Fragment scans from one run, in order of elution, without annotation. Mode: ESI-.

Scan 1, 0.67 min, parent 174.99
# peak_mz;RA
132.98;30
112.99;100

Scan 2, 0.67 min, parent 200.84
# peak_mz;RA
200.84;69
118.91;100

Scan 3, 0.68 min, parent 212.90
# peak_mz;RA
212.90;23
170.85;100

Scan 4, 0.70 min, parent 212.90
# peak_mz;RA
170.85;100

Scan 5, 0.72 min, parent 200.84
# peak_mz;RA
200.84;100

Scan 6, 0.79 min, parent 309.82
# peak_mz;RA
126.91;100

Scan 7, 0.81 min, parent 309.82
# peak_mz;RA
126.91;100

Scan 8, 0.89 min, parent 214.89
# peak_mz;RA
214.89;28
172.84;44
170.84;100

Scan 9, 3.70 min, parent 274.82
# peak_mz;RA
136.99;35
120.91;100
118.91;79

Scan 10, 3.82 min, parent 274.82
# peak_mz;RA
188.94;21
120.91;100
118.91;64

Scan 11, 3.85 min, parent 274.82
# peak_mz;RA
120.91;100
118.91;55

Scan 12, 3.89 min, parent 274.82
# peak_mz;RA
120.91;100
118.91;96

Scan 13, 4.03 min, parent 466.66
# peak_mz;RA
126.91;100

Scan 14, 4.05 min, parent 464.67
# peak_mz;RA
126.90;100

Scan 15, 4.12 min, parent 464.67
# peak_mz;RA
214.99;78
178.01;75
126.91;100

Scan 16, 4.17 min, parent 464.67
# peak_mz;RA
182.82;100

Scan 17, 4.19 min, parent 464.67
# peak_mz;RA
298.90;51
126.90;100

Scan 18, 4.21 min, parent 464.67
# peak_mz;RA
184.82;61
126.91;100

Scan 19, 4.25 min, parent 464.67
# peak_mz;RA
126.90;100

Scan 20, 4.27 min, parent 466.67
# peak_mz;RA
226.98;53
126.90;100

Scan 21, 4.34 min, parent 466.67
# peak_mz;RA
126.91;44
126.91;100

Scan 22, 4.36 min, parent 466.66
# peak_mz;RA
126.90;100

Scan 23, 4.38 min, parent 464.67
# peak_mz;RA
126.91;100

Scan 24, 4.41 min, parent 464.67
# peak_mz;RA
126.91;100

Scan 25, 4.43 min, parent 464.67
# peak_mz;RA
126.91;100

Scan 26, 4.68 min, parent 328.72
# peak_mz;RA
160.84;100

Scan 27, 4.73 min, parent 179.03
# peak_mz;RA
179.03;38
178.85;22
120.02;100

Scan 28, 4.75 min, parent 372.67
# peak_mz;RA
126.90;100

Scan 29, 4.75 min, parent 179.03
# peak_mz;RA
120.02;100

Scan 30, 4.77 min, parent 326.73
# peak_mz;RA
160.84;100
158.85;48

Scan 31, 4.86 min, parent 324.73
# peak_mz;RA
158.85;100

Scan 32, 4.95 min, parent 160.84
# peak_mz;RA
160.85;100

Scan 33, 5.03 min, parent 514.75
# peak_mz;RA
405.82;47
360.82;91
358.82;67
352.89;51
326.90;42
319.85;41
280.91;100
266.91;57
264.92;60
233.84;42
218.83;49
126.90;60

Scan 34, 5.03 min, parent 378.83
# peak_mz;RA
126.90;100

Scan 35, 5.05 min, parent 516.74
# peak_mz;RA
390.81;73
388.81;64
360.82;82
358.82;100
354.89;64
326.90;56
324.90;48
282.91;71
281.90;49
266.91;53
254.91;76
244.98;42
228.98;57
126.91;48

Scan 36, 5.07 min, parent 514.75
# peak_mz;RA
389.81;40
388.82;58
386.81;41
360.82;100
358.82;82
310.90;42
308.90;48
308.89;47
282.91;63
280.91;54

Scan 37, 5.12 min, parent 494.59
# peak_mz;RA
304.94;37
274.82;34
126.90;100

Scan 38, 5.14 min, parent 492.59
# peak_mz;RA
356.97;34
126.91;100

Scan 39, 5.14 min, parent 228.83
# peak_mz;RA
112.99;100

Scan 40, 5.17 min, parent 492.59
# peak_mz;RA
126.91;100

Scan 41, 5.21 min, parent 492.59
# peak_mz;RA
126.91;100

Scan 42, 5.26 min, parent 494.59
# peak_mz;RA
126.91;100

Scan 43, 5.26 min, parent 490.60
# peak_mz;RA
126.90;100

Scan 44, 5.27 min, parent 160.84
# peak_mz;RA
160.84;100

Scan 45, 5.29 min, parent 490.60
# peak_mz;RA
126.90;100

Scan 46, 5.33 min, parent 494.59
# peak_mz;RA
336.84;73
237.91;68
126.90;100

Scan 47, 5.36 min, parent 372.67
# peak_mz;RA
240.75;4
240.47;3
238.75;5
162.84;35
160.84;100
158.85;24
126.91;3

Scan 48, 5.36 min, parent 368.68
# peak_mz;RA
288.88;13
248.76;13
160.84;63
158.84;100
126.91;34

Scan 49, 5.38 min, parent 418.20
# peak_mz;RA
418.20;70
347.16;26
190.10;32
163.09;30
160.84;69
141.06;26
126.91;100

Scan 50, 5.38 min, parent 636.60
# peak_mz;RA
404.76;100
400.74;65
398.75;52
378.83;56
324.84;75
322.84;98
321.84;44
320.85;47
320.84;46
320.82;50
320.82;41
312.90;37
234.99;42
126.90;67

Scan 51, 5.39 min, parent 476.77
# peak_mz;RA
419.20;9
418.20;100
165.11;6
163.09;12
126.91;15

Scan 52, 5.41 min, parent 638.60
# peak_mz;RA
404.76;30
404.75;28
378.83;41
370.67;28
325.06;43
324.83;92
322.84;100
320.84;30
314.91;31
218.84;28
126.90;73

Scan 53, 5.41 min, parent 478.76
# peak_mz;RA
420.21;10
419.21;36
418.20;100
292.88;12
271.91;10
184.82;12
163.09;13
126.91;30

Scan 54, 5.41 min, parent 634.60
# peak_mz;RA
472.75;94
402.77;59
320.84;78
320.82;100
248.92;64

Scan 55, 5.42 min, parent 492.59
# peak_mz;RA
252.90;100
126.90;96

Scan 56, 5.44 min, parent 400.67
# peak_mz;RA
126.90;100

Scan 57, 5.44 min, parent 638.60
# peak_mz;RA
564.60;55
402.75;45
400.75;57
396.83;52
324.83;61
322.84;46
320.84;39
320.83;50
310.84;49
234.98;54
126.91;100

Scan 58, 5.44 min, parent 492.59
# peak_mz;RA
280.03;100

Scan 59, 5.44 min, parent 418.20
# peak_mz;RA
418.20;50
190.10;51
164.09;31
160.84;55
127.01;33
126.90;100
118.04;37

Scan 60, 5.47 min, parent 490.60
# peak_mz;RA
343.82;24
126.90;100

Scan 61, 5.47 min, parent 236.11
# peak_mz;RA
192.12;100

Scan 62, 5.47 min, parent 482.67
# peak_mz;RA
126.90;100

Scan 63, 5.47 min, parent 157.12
# peak_mz;RA
116.95;100

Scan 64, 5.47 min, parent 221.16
# peak_mz;RA
221.16;100

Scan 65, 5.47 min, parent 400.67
# peak_mz;RA
126.90;100

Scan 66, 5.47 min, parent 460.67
# peak_mz;RA
383.24;100

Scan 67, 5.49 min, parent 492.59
# peak_mz;RA
412.67;100
238.75;85
200.91;83

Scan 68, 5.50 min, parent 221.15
# peak_mz;RA
180.82;100

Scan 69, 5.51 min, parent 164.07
# peak_mz;RA
121.05;100

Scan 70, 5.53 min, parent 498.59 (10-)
# peak_mz;RA
1105.47;20
500.67;37
500.65;43
498.68;79
498.64;52
496.59;100
418.72;22
416.66;21
414.66;20
336.76;29
334.76;35
334.74;20
182.82;22
126.90;87

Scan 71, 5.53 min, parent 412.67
# peak_mz;RA
295.07;100

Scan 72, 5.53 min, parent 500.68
# peak_mz;RA
240.75;25
126.91;100

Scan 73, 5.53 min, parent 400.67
# peak_mz;RA
126.90;100

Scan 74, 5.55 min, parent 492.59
# peak_mz;RA
414.73;84
126.90;100

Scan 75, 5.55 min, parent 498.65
# peak_mz;RA
498.69;68
498.66;19
498.65;28
496.65;12
496.59;27
418.72;14
414.66;23
374.77;14
336.75;17
334.76;17
254.75;11
242.83;15
219.00;16
126.91;100

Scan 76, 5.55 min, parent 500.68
# peak_mz;RA
416.73;14
126.91;100

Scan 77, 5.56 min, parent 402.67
# peak_mz;RA
126.91;100

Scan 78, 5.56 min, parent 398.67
# peak_mz;RA
126.91;100

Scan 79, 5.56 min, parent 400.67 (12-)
# peak_mz;RA
1441.96;6
1343.77;7
322.75;8
320.76;11
256.91;6
126.90;100

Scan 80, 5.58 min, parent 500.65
# peak_mz;RA
500.68;47
500.65;25
498.69;23
498.65;38
420.72;9
418.72;12
416.73;15
342.85;10
324.82;8
260.93;9
238.75;9
212.92;8
160.84;9
126.91;100

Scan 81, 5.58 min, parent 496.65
# peak_mz;RA
416.72;45
258.89;34
126.90;100

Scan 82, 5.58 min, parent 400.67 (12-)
# peak_mz;RA
1441.72;5
1325.54;6
1323.12;6
1305.38;5
1281.10;8
320.76;9
126.91;100

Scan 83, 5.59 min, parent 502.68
# peak_mz;RA
282.83;11
126.90;100

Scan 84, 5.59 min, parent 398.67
# peak_mz;RA
126.91;100

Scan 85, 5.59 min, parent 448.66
# peak_mz;RA
392.79;2
372.67;2
370.68;4
172.84;9
170.85;2
160.84;11
158.85;5
126.90;100
100.99;3

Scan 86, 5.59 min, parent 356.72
# peak_mz;RA
126.91;100

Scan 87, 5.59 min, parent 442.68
# peak_mz;RA
328.60;10
202.92;19
126.91;100

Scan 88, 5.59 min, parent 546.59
# peak_mz;RA
126.91;100

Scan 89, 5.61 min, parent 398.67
# peak_mz;RA
126.91;100

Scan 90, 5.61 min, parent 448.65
# peak_mz;RA
370.68;3
160.84;13
158.85;9
126.90;100

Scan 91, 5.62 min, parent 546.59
# peak_mz;RA
126.91;100

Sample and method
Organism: Asparagopsis taxiformis
Mass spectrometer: Bruker timsTOF
Preparation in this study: Freeze-dried biomass extracted with DCM:MeOH 2:1, fractionated by VLC (B', D', F', H', I'); Kinetex C18 reversed phase, water/acetonitrile with formic acid gradient, timsTOF Pro 2, negative ESI, DDA.
Sampling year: 2022
Time: Winter
Material: gametophyte thalli
Sample: site: Bat galim; chromatography: Reversed phase; Phenomenex Kinetex C18 (50 x 2.1mm,1.7um)
Dataset: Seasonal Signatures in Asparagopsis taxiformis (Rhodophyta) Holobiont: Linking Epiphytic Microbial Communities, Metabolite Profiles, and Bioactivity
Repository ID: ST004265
